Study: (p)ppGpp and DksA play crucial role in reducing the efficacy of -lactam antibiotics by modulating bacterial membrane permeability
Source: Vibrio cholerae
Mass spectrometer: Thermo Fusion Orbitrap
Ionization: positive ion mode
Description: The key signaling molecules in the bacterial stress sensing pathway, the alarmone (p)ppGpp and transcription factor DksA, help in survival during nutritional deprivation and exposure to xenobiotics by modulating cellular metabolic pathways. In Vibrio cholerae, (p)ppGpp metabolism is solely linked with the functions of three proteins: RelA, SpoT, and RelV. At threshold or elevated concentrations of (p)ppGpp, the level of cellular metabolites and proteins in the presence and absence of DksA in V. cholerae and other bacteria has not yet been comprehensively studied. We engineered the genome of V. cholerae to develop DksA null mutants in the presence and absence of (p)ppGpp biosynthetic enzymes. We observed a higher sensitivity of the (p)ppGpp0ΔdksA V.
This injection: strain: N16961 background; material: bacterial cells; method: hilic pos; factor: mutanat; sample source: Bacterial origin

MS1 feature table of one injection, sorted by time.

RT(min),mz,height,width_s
19.62,584.4734,7.4e4,9
19.62,343.2956,7.2e4,9
19.62,540.4472,6.7e4,9
19.62,424.3634,5.5e4,9
19.62,432.2382,5.1e4,12
19.62,628.4997,4.8e4,9
19.62,205.0859,4.1e4,11
19.62,546.4002,3.8e4,9
19.62,590.4265,3.8e4,9
19.62,371.3266,3.7e4,9
19.62,672.5259,3.5e4,9
19.62,502.3740,3.4e4,9
19.62,415.2117,3.0e4,14
19.62,634.4525,3.0e4,7
19.62,473.2647,3.0e4,9
19.62,380.3371,2.9e4,9
19.62,169.1336,2.8e4,28
19.62,458.3477,2.2e4,7
19.62,346.2773,2.1e4,9
19.62,503.3344,1.9e4,7
19.62,591.3871,1.8e4,7
19.62,620.4373,1.7e4,9
19.62,278.1751,1.6e4,9
19.62,547.3609,1.4e4,9
19.62,381.2516,1.1e4,9
19.62,288.2533,1.1e4,9
19.62,209.1649,1.1e4,11
19.62,377.3263,1.0e4,7
19.62,194.1540,1.0e4,23
19.62,517.3501,9.8e3,9
19.62,679.4396,9.8e3,7
19.62,577.3716,9.7e3,7
19.62,605.4031,9.5e3,9
19.62,488.3581,9.4e3,7
19.62,453.1675,9.3e3,9
19.62,502.2438,8.1e3,12
19.62,489.3191,7.4e3,7
19.62,560.4163,7.2e3,12
19.62,354.2405,6.7e3,7
19.62,368.2200,6.2e3,11
19.62,227.2006,5.8e3,85
19.65,452.3947,6.7e4,11
19.65,394.3529,5.1e4,9
19.65,293.1748,4.8e4,11
19.65,408.3684,3.9e4,12
19.65,343.1541,3.5e4,9
19.65,315.1228,3.3e4,9
19.65,353.0787,3.2e4,9
19.65,149.0598,3.2e4,9
19.65,332.1493,2.9e4,9
19.65,208.1696,2.4e4,11
19.65,307.1905,2.4e4,11
19.65,163.0754,2.3e4,9
19.65,360.1806,2.0e4,9
19.65,364.3422,1.7e4,11
19.65,428.3372,1.6e4,9
19.65,306.3003,1.4e4,137
19.65,381.1099,1.4e4,9
19.65,316.2848,1.3e4,7
19.65,399.3583,1.3e4,7
19.65,300.2898,1.3e4,11
19.65,458.3840,1.3e4,9
19.65,459.3082,1.3e4,9
19.65,210.1853,1.2e4,14
19.65,331.1306,1.2e4,9
19.65,223.0964,1.2e4,9
19.65,237.1962,1.1e4,12
19.65,356.3161,1.0e4,11
19.65,561.3763,1.0e4,7
19.65,272.2584,9.8e3,9
19.65,320.3160,9.5e3,23
19.65,414.3214,9.1e3,9
19.65,473.3242,8.4e3,7
19.65,195.1227,8.3e3,18
19.65,401.2074,7.8e3,7
19.65,303.2895,7.5e3,20
19.65,530.3690,7.0e3,7
19.65,466.2931,6.9e3,7
19.65,410.3478,6.0e3,7
19.67,356.3524,6.9e4,12
19.67,338.3418,6.4e4,12
19.67,251.9811,3.5e4,16
19.67,125.1074,2.5e4,18
19.67,318.2064,1.7e4,7
19.67,352.3211,1.6e4,9
19.67,507.2279,1.6e4,9
19.67,402.9555,1.3e4,11
19.67,701.0056,1.1e4,9
19.67,313.1435,1.1e4,12
19.67,404.9555,9.4e3,11
19.67,416.3736,9.2e3,11
19.67,336.3261,8.9e3,9
19.67,322.1802,8.2e3,7
19.67,370.2954,8.2e3,7
19.67,335.0142,8.1e3,7
19.67,410.3743,6.6e3,12
19.70,384.3473,5.7e4,14
19.70,367.2381,5.1e4,12
19.70,394.3083,3.8e4,14
19.70,388.3422,3.8e4,12
19.70,429.2403,3.6e4,12
19.70,409.2716,3.5e4,14
19.70,414.4055,3.0e4,14
19.70,422.3032,2.7e4,12
19.70,442.4005,1.8e4,23
19.70,88.0217,7.6e3,12
19.70,449.3376,7.3e3,12
19.70,308.7718,5.8e3,103
19.73,253.9795,1.3e4,12
19.73,191.1040,1.2e4,35
19.73,447.3470,1.1e4,12
19.73,457.2716,9.8e3,23
19.73,98.0714,6.0e3,60
19.73,159.1128,5.9e3,87
19.76,175.1635,5.6e4,183
19.76,531.4079,3.8e4,18
19.76,345.2690,1.8e4,60
19.76,569.3638,1.8e4,14
19.76,427.3783,1.5e4,35
19.76,150.1125,1.4e4,89
19.76,235.1230,8.1e3,7
19.76,224.1070,6.2e3,7
19.76,934.6403,5.4e3,14
19.76,339.2069,4.7e3,9
19.79,353.2224,4.7e4,14
19.79,175.1572,8.1e3,160
19.79,399.3471,7.4e3,20
19.79,465.3340,5.9e3,12
19.82,444.4049,1.3e4,28
19.82,269.0995,8.3e3,16
19.82,445.3348,6.3e3,11
19.82,111.0554,5.3e3,78
19.85,181.1699,5.9e4,18
19.85,462.3612,2.2e4,16
19.85,170.1539,7.1e3,25
19.85,428.3818,4.9e3,20
19.85,390.6601,4.7e3,16
19.88,169.0760,5.9e3,27
19.88,410.7205,5.5e3,37
19.88,115.0867,5.1e3,44
19.88,158.0965,4.8e3,48
19.91,721.5069,7.4e4,20
19.91,237.2326,1.9e4,12
19.91,723.5138,1.0e4,14
19.91,111.0918,7.7e3,51
19.94,195.1856,6.9e4,12
19.94,701.4097,2.8e4,23
19.94,209.2012,1.4e4,12
19.94,223.2169,1.3e4,20
19.94,536.6036,5.7e3,32
19.94,328.7356,5.2e3,73
19.94,132.1496,4.9e3,16
19.97,515.4131,4.6e4,21
19.97,167.1543,1.6e4,23
19.97,708.5115,1.0e4,21
19.97,402.6681,7.4e3,85
19.97,90.0551,5.4e3,57
19.97,538.1625,5.4e3,48
19.97,380.7070,4.7e3,57
19.97,169.0374,4.6e3,35
20.00,722.5101,3.8e4,20
20.00,288.2898,3.4e4,20
20.00,573.4662,2.6e4,18
20.00,139.1230,2.5e4,27
20.00,153.1387,1.5e4,27
20.00,560.4710,1.2e4,18
20.00,537.3950,1.1e4,32
20.00,600.5203,1.0e4,21
20.00,483.2907,1.0e4,35
20.00,203.0811,7.0e3,57
20.00,173.1285,5.5e3,21
20.00,500.6271,5.4e3,18
20.00,127.1230,5.1e3,90
20.00,360.7093,4.6e3,20
20.03,274.2741,2.4e4,11
20.03,702.4129,1.3e4,21
20.03,612.1819,5.4e3,34
20.06,202.1802,2.3e4,53
20.06,324.7405,1.3e4,85
20.06,156.1496,7.6e3,23
20.06,556.3695,6.6e3,18
20.06,304.7480,6.4e3,80
20.06,252.8054,6.2e3,69
20.09,408.7229,6.3e3,74
20.09,172.1445,6.1e3,67
20.09,584.6094,5.4e3,48
20.09,372.7462,5.3e3,67
20.12,684.2030,2.9e4,34
20.12,228.8180,9.4e3,90
20.12,392.6578,6.7e3,96
20.12,424.6969,6.3e3,73
20.12,555.3762,5.5e3,21
20.12,658.5418,4.8e3,21
20.12,292.7926,4.6e3,23
20.12,572.6774,4.6e3,14
20.15,759.2224,2.0e4,37
20.15,350.7643,8.7e3,55
20.15,562.6273,6.2e3,59
20.15,364.7331,6.0e3,82
20.15,118.0945,5.2e3,51
